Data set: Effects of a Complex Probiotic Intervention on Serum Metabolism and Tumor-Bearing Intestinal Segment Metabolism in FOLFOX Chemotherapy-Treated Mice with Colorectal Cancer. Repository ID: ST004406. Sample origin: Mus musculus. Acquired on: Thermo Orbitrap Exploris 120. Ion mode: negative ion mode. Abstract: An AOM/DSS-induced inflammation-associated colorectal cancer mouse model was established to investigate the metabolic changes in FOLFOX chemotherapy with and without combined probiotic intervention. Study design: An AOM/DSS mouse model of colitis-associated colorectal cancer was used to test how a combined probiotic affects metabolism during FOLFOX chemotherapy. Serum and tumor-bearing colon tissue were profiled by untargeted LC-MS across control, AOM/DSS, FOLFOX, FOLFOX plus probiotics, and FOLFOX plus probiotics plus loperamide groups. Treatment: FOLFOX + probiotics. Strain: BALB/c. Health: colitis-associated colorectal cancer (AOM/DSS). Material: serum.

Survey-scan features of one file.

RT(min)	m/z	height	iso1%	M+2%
1.98	435.249	4.6e5	-	-
1.98	144.066	4.3e5	-	-
1.98	1071.658	3.6e5	-	-
1.98	522.260	3.5e5	-	-
1.98	417.321	1.9e5	-	-
1.98	121.029	1.6e5	-	-
1.98	200.092	1.5e5	-	-
2.00	568.394	1.4e6	-	-
2.00	409.234	1.4e6	19	-
2.00	1047.659	1.0e6	44	-
2.00	831.499	9.3e5	67	-
2.00	999.635	7.6e5	62	-
2.00	904.563	7.6e5	-	-
2.00	109.040	5.8e5	-	-
2.00	158.081	5.6e5	-	-
2.00	503.294	5.2e5	-	-
2.00	138.838	2.7e5	-	-
2.01	652.320	1.8e6	32	-
2.01	92.613	1.4e6	-	-
2.01	498.261	7.6e5	-	-
2.01	559.327	7.2e5	-	-
2.01	106.040	6.1e5	-	-
2.01	612.301	5.5e5	-	-
2.01	712.335	4.3e5	-	-
2.01	599.374	3.1e5	-	-
2.01	333.172	2.7e5	-	-
2.01	227.200	2.1e5	-	-
2.02	466.292	2.1e6	21	-
2.02	395.098	2.1e6	16	-
2.02	325.087	2.1e6	8	-
2.02	494.359	1.5e6	29	-
2.02	151.060	1.2e6	-	-
2.02	156.990	7.4e5	-	-
2.02	528.285	7.1e5	44	-
2.02	807.499	6.6e5	-	-
2.02	256.093	6.2e5	-	-
2.02	462.255	6.0e5	-	-
2.02	394.102	5.0e5	-	-
2.02	1080.687	4.7e5	-	-
2.02	516.282	4.5e5	-	-
2.02	588.258	3.6e5	-	-
2.02	844.604	3.0e5	-	-
2.02	763.589	2.9e5	-	-
2.02	789.608	2.3e5	-	-
2.02	272.087	2.0e5	-	-
2.02	221.065	1.7e5	-	-
2.02	115.003	1.7e5	-	-
2.03	947.606	1.9e6	54	-
2.03	526.313	1.2e6	-	-
2.03	171.026	8.7e5	-	-
2.03	461.247	6.3e5	41	-
2.03	953.559	6.3e5	-	-
2.03	582.341	5.6e5	-	-
2.03	247.012	5.3e5	-	-
2.03	570.338	5.2e5	-	-
2.03	737.534	3.2e5	-	-
2.03	142.050	2.7e5	-	-
2.03	295.226	1.5e5	-	-
2.03	187.097	1.4e5	-	-
2.04	249.077	1.5e6	-	-
2.04	929.559	1.1e6	-	-
2.04	516.321	9.3e5	-	-
2.04	217.051	6.9e5	-	-
2.04	543.339	6.8e5	-	-
2.04	223.038	6.4e5	-	-
2.04	277.023	6.1e5	-	-
2.04	561.254	5.2e5	-	-
2.04	617.271	5.2e5	-	-
2.04	534.235	5.1e5	-	-
2.04	474.261	4.8e5	-	-
2.04	248.081	3.6e5	-	-
2.04	550.209	3.4e5	-	-
2.04	246.152	3.4e5	-	-
2.04	577.228	3.2e5	-	-
2.04	241.092	3.0e5	-	-
2.04	611.372	2.9e5	-	-
2.04	129.019	2.8e5	-	-
2.04	518.316	2.5e5	-	-
2.04	642.315	2.4e5	-	-
2.04	275.056	1.6e5	-	-
2.05	537.254	1.1e6	20	-
2.05	905.560	9.0e5	55	-
2.05	564.289	7.6e5	-	-
2.05	553.228	7.5e5	-	-
2.05	510.235	7.0e5	-	-
2.05	526.208	5.2e5	-	-
2.05	231.991	4.9e5	-	-
2.05	464.313	4.5e5	-	-
2.05	656.354	3.8e5	-	-
2.05	267.071	2.9e5	-	-
2.05	162.956	2.2e5	-	-
2.06	115.020	1.3e6	-	-
2.06	270.974	5.6e5	-	-
2.06	505.206	5.0e5	-	-
2.06	450.260	3.4e5	-	-
2.06	288.985	3.0e5	-	-
2.06	632.354	3.0e5	-	-
2.06	313.118	2.6e5	-	-
2.06	819.622	2.6e5	-	-
2.06	281.050	1.6e5	-	-
2.07	923.501	1.5e6	55	-
2.07	791.588	1.5e6	51	22
2.07	925.516	1.3e6	54	-
2.07	610.370	1.1e6	-	-
2.07	379.211	9.5e5	-	-
2.07	291.056	7.7e5	19	-
2.07	901.542	5.6e5	67	-
2.07	305.142	4.8e5	-	-
2.07	846.584	4.0e5	65	-
2.07	252.978	2.5e5	-	-
2.07	162.939	2.3e5	-	-
2.07	281.238	2.0e5	-	-
2.07	72.993	1.7e5	-	-
2.07	162.981	1.4e5	-	-
2.07	419.046	1.4e5	-	-
2.08	195.810	1.7e6	-	-
2.08	672.349	1.6e6	41	-
2.08	71.013	1.1e6	-	-
2.08	199.804	1.1e6	-	-
2.08	179.055	7.4e5	-	-
2.08	190.051	5.9e5	-	-
2.08	397.071	4.9e5	-	-
2.08	642.339	4.6e5	-	-
2.08	874.614	4.4e5	39	-
2.08	764.553	3.9e5	52	-
2.08	645.312	3.2e5	-	-
2.08	448.179	3.2e5	-	-
2.08	848.596	3.2e5	-	-
2.08	396.075	2.3e5	-	-
2.08	618.294	2.3e5	-	-
2.08	172.017	2.2e5	-	-
2.08	876.628	1.9e5	-	-
2.08	255.821	1.9e5	-	-
2.08	925.745	1.9e5	-	-
2.08	447.182	1.6e5	-	-
2.08	298.988	1.3e5	-	-
2.08	269.086	1.1e5	-	-
2.10	438.297	1.1e6	-	-
2.10	440.191	6.5e5	-	-
2.10	565.244	4.9e5	-	-
2.10	174.001	4.2e5	-	-
2.10	146.982	3.5e5	-	-
2.10	114.024	3.0e5	-	-
2.10	279.997	2.0e5	-	-
2.10	309.278	1.6e5	-	-
2.10	450.141	1.2e5	-	-
2.11	447.091	7.7e5	-	-
2.11	648.349	4.6e5	-	-
2.11	475.212	4.2e5	-	-
2.11	119.946	2.9e5	-	-
2.11	462.173	1.5e5	-	-
2.11	233.153	1.3e5	-	-
2.12	618.339	5.0e5	26	-
2.12	254.033	2.4e5	-	-
2.12	121.943	1.7e5	-	-
2.12	273.090	1.6e5	-	-
2.12	417.321	1.2e5	-	-
2.12	129.055	9.9e4	-	-
2.12	239.076	7.3e4	-	-
2.13	187.047	1.2e6	-	-
2.13	540.271	9.7e5	25	-
2.13	230.996	7.3e5	-	-
2.13	187.001	2.0e5	-	-
2.13	763.590	1.8e5	41	-
2.13	204.068	1.5e5	-	-
2.13	158.060	1.3e5	-	-
2.13	285.206	1.1e5	-	-
2.13	384.074	9.9e4	-	-
2.13	602.345	9.6e4	-	-
2.13	133.031	7.0e4	-	-
2.14	346.076	4.4e5	-	-
2.14	628.380	4.2e5	29	-
2.14	273.169	2.0e5	-	-
2.14	845.607	1.4e5	-	-
2.14	97.040	1.3e5	-	-
2.14	626.343	1.2e5	-	-
2.14	200.092	1.1e5	-	-
2.14	360.109	8.1e4	-	-
2.14	581.362	7.6e4	-	-
2.14	91.031	6.6e4	-	-
2.14	642.089	6.2e4	-	-
2.14	365.231	5.3e4	-	-
2.15	598.370	1.3e6	28	8
2.15	249.077	8.6e5	10	-
2.15	151.060	5.1e5	-	-
2.15	248.081	2.4e5	-	-
2.15	601.344	1.5e5	-	-
2.15	574.326	1.2e5	-	-
2.15	154.947	1.2e5	-	-
2.15	281.174	9.2e4	-	-
2.15	115.039	7.4e4	-	-
2.15	892.604	7.3e4	-	-
2.15	143.034	6.7e4	-	-
2.15	205.159	6.3e4	-	-
2.15	220.178	5.0e4	-	-
2.16	296.072	9.2e5	11	-
2.16	222.076	7.7e5	15	-
2.16	516.271	3.8e5	-	-
2.16	131.071	3.4e5	-	-
2.16	816.572	3.2e5	46	-
2.16	818.587	1.8e5	33	-
2.16	233.077	1.6e5	-	-
2.16	789.610	1.2e5	-	-
2.16	871.687	8.8e4	-	-
2.16	242.175	7.4e4	-	-
2.16	178.086	5.8e4	-	-
2.16	88.004	5.0e4	-	-
2.17	155.009	3.8e5	-	-
2.17	216.980	3.6e5	-	-
2.17	269.053	3.3e5	-	-
2.17	111.019	2.4e5	-	-
2.17	303.126	2.1e5	-	-
2.17	136.891	1.7e5	-	-
2.17	321.049	1.6e5	-	-
2.17	239.986	1.5e5	-	-
2.17	271.050	1.4e5	-	-
2.17	311.017	1.1e5	-	-
2.17	864.572	9.7e4	54	-
2.17	151.947	8.3e4	-	-
2.17	186.033	7.3e4	-	-
2.17	249.987	6.2e4	-	-
2.17	846.619	4.0e4	-	-
2.17	271.190	3.8e4	-	-
2.19	511.325	1.9e6	-	-
2.19	185.042	8.1e5	-	-
2.19	231.026	5.6e5	-	-
2.19	283.190	4.8e5	16	-
2.19	670.341	4.2e5	-	-
2.19	134.894	3.8e5	-	-
2.19	443.255	3.6e5	34	35
2.19	626.401	3.3e5	-	-
2.19	805.604	2.5e5	-	-
2.19	305.054	2.5e5	-	-
2.19	261.028	2.5e5	-	-
2.19	291.038	1.7e5	-	-
2.19	193.071	1.4e5	-	-
2.19	464.156	1.3e5	-	-
2.19	445.075	1.3e5	-	-
2.19	257.238	1.2e5	-	-
2.19	481.210	8.9e4	-	-
2.19	413.289	8.6e4	-	-
2.19	465.237	8.0e4	-	-
2.19	286.034	7.9e4	-	-
2.19	604.287	7.9e4	-	-
2.19	157.123	6.7e4	-	-
2.19	248.972	6.5e4	-	-
2.19	311.185	6.2e4	-	-
2.19	212.111	6.1e4	-	-
2.19	858.519	5.5e4	-	-
2.19	465.302	5.2e4	-	-
2.19	223.027	4.9e4	-	-
2.19	508.228	4.7e4	-	-
2.19	90.009	4.4e4	-	-
2.19	223.797	4.3e4	-	-
2.19	199.133	4.0e4	-	-
2.20	301.072	1.0e6	-	-
2.20	270.112	7.0e5	13	-
2.20	497.310	6.3e5	29	-
2.20	570.339	5.7e5	29	-
2.20	147.065	5.3e5	-	-
2.20	467.299	3.4e5	25	-
2.20	245.083	2.6e5	-	-
2.20	129.019	2.3e5	-	-
2.20	641.088	1.8e5	-	-
2.20	596.354	1.7e5	-	-
2.20	470.274	1.2e5	-	-
2.20	600.349	8.2e4	-	-
2.20	135.894	7.9e4	-	-
2.20	257.818	7.7e4	-	-
2.20	118.992	7.7e4	-	-
2.20	573.314	6.5e4	-	-
2.20	111.008	5.7e4	-	-
2.20	172.957	5.4e4	-	-
2.20	319.226	5.2e4	-	-
2.20	671.463	4.3e4	-	-
2.20	503.266	4.3e4	-	-
2.21	287.056	1.5e6	-	-
2.21	255.159	8.3e5	16	-
2.21	496.303	4.0e5	-	-
2.21	286.060	3.5e5	-	-
2.21	253.143	2.1e5	-	-
2.21	521.237	1.5e5	-	-
2.21	333.108	1.4e5	-	-
2.21	243.898	6.1e4	-	-
2.21	635.281	6.0e4	-	-
2.21	143.107	5.2e4	-	-
2.22	302.054	9.3e5	-	-
2.22	257.175	7.3e5	16	-
2.22	246.991	4.9e5	-	-
2.22	277.110	3.6e5	-	-
2.22	594.339	2.2e5	36	-
2.22	415.196	1.8e5	-	-
2.22	237.185	7.8e4	-	-
2.22	100.022	7.2e4	-	-
2.23	146.965	2.1e6	-	-
2.23	187.052	1.7e5	-	-
2.23	556.323	1.1e5	-	-
2.23	165.076	1.1e5	-	-
2.23	144.012	6.3e4	-	-
2.23	157.011	5.6e4	-	-
2.23	142.975	5.2e4	-	-
2.25	235.038	2.7e5	-	-
2.25	540.329	1.8e5	32	-
2.25	127.001	1.7e5	-	-
2.25	117.055	1.6e5	-	-
2.25	263.093	1.3e5	-	-
2.25	316.194	8.9e4	-	-
2.25	802.557	8.4e4	54	-
2.25	173.025	6.9e4	-	-
2.25	315.162	5.5e4	-	-
2.25	564.329	5.0e4	-	-
2.25	804.572	4.8e4	-	-
2.25	243.967	4.8e4	-	-
2.25	187.009	4.7e4	-	-
2.25	232.997	4.6e4	-	-
2.25	223.133	3.1e4	-	-
2.26	73.029	9.2e5	-	-
2.26	509.237	6.3e5	31	-
2.26	747.563	2.4e5	40	18
2.26	202.986	2.2e5	-	-
2.26	132.012	2.0e5	-	-
2.26	247.062	9.5e4	-	-
2.26	201.069	8.5e4	-	-
2.26	830.589	8.2e4	46	-
2.26	347.133	5.8e4	-	-
2.26	210.949	4.6e4	-	-
2.26	207.050	4.0e4	-	-
2.26	278.053	3.3e4	-	-
2.26	228.008	3.0e4	-	-
2.27	217.052	1.4e6	8	-
2.27	242.077	5.4e5	22	-
2.27	188.092	4.5e5	-	-
2.27	218.121	3.2e5	-	-
2.27	231.067	3.2e5	-	-
2.27	487.130	3.0e5	-	-
2.27	153.030	2.9e5	-	-
2.27	301.020	2.3e5	-	-
2.27	158.118	1.8e5	-	-
2.27	183.040	1.7e5	-	-
2.27	523.253	1.6e5	-	-
2.27	350.063	1.3e5	-	-
2.27	188.971	9.1e4	-	-
2.27	355.074	8.0e4	-	-
2.27	316.994	7.9e4	-	-
2.27	189.112	7.8e4	-	-
2.27	160.061	7.4e4	-	-
2.27	244.058	7.3e4	-	-
2.27	303.017	6.8e4	-	-
2.27	525.085	6.2e4	-	-
2.27	569.363	4.5e4	-	-
2.27	315.180	4.2e4	-	-
2.27	110.024	4.1e4	-	-
2.27	225.185	4.0e4	-	-
2.27	198.907	4.0e4	-	-
2.27	119.976	3.9e4	-	-
2.27	327.252	3.4e4	-	-
2.27	127.948	3.0e4	-	-
2.28	328.038	9.6e5	8	-
2.28	216.055	3.5e5	-	-
2.28	344.012	1.9e5	-	-
2.28	509.112	8.8e4	-	-
2.28	269.057	7.1e4	-	-
2.28	265.043	5.4e4	-	-
2.28	325.064	5.0e4	-	-
2.28	385.997	4.6e4	-	-
2.28	284.061	4.4e4	-	-
2.28	335.078	4.2e4	-	-
2.28	207.024	3.1e4	-	-
2.29	209.948	3.3e5	-	-
2.29	272.128	2.0e5	-	-
2.29	401.180	2.0e5	19	-
2.29	335.124	1.3e5	-	-
2.29	225.926	8.8e4	-	-
2.29	249.185	5.1e4	-	-
2.29	599.318	4.3e4	-	-
2.30	393.263	1.4e5	-	-
2.30	394.153	9.0e4	-	-
2.30	211.946	6.3e4	-	-
2.30	190.858	6.0e4	-	-
2.30	308.000	4.2e4	-	-
2.30	872.691	3.9e4	-	-
2.30	165.040	3.2e4	-	-
2.32	357.213	5.2e5	17	-
2.32	556.360	1.5e5	-	-
2.32	346.140	4.4e4	-	-
2.32	255.046	3.9e4	-	-
2.32	159.029	3.7e4	-	-
2.32	263.164	3.7e4	-	-
2.32	281.255	3.5e4	-	-
2.32	857.672	3.3e4	-	-
2.33	119.034	8.8e5	6	-
2.33	650.352	1.8e5	-	-
2.33	220.064	1.3e5	-	-
2.33	167.012	1.2e5	-	-
2.33	307.154	8.2e4	-	-
2.33	274.103	7.9e4	-	-
2.33	321.136	7.1e4	-	-
2.33	204.012	4.9e4	-	-
2.34	216.980	4.5e5	-	-
2.34	261.006	4.1e5	-	-
